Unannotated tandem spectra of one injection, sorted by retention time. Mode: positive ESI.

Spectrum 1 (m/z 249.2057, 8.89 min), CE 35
115.1294(19) 117.0077(15) 173.0173(100) 174.8562(10) 202.9194(8) 231.0430(17)

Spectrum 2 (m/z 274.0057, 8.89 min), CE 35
141.8881(11) 146.9875(11) 162.9790(13) 171.9232(10) 183.9914(9) 196.0363(9) 214.0464(17) 228.1872(13) 229.1983(11) 230.0424(26) 231.1109(12) 232.2252(16) 232.9410(79) 251.2182(24) 255.2750(28) 255.9798(100) 261.8845(32) 265.0934(12)

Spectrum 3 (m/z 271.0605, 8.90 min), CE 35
107.0764(5) 109.1176(10) 120.9104(11) 127.0423(5) 145.0241(6) 152.9699(34) 154.0372(9) 161.0770(8) 163.0755(10) 175.1984(6) 203.0676(73) 211.1829(7) 225.0163(30) 228.9073(85) 229.9029(57) 235.2830(10) 243.0854(17) 252.9312(100)

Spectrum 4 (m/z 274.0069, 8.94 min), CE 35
161.1801(11) 174.1358(7) 175.0580(6) 177.1210(6) 178.0109(8) 184.1139(11) 185.1823(9) 191.0775(12) 202.1100(9) 202.9554(13) 232.9082(100) 237.9529(11) 250.0974(9) 251.1790(12) 252.8518(14) 255.0792(47) 256.1196(100) 256.9542(5)

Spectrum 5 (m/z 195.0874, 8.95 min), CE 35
89.0240(5) 137.9581(100) 151.1191(6) 176.9991(18)

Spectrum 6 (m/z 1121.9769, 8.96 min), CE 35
778.1228(10) 790.4263(6) 878.2345(19) 879.1217(7) 890.1462(31) 890.9963(6) 990.1913(100) 991.0028(4)

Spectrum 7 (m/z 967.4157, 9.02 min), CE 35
740.3176(77) 804.1434(100)

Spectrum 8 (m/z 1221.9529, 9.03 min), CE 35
765.9350(7) 778.2040(10) 866.1261(7) 878.0626(17) 890.0415(15) 978.0939(25) 990.1356(44) 1090.0823(100) 1091.1641(16)

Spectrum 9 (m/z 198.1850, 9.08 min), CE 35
69.0179(48) 72.0457(25) 79.0248(26) 80.9535(41) 83.0000(100) 86.0730(24) 93.0604(43) 94.9789(46) 97.0775(80) 99.9374(35) 106.9987(55) 109.1420(19) 111.0345(32) 114.0072(27) 121.0734(56) 128.1094(28) 157.0066(56) 180.1087(48)

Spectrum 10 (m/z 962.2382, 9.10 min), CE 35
917.4030(54) 929.4711(72) 941.9446(59) 943.8550(100)

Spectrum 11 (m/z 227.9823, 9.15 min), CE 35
186.9334(100)

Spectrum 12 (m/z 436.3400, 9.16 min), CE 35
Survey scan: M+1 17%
390.3187(8) 391.0562(100) 417.7834(5)

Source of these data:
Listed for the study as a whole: Petroselinum crispum, blank sample
MS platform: LTQ-FT (Thermo Fisher Scientific)
Sample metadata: cultivar: Paramount; organism: Petroselinum crispum; treatment: cultivation shelf grown; tissue: shoot
Data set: LC-MS analysis of parsley
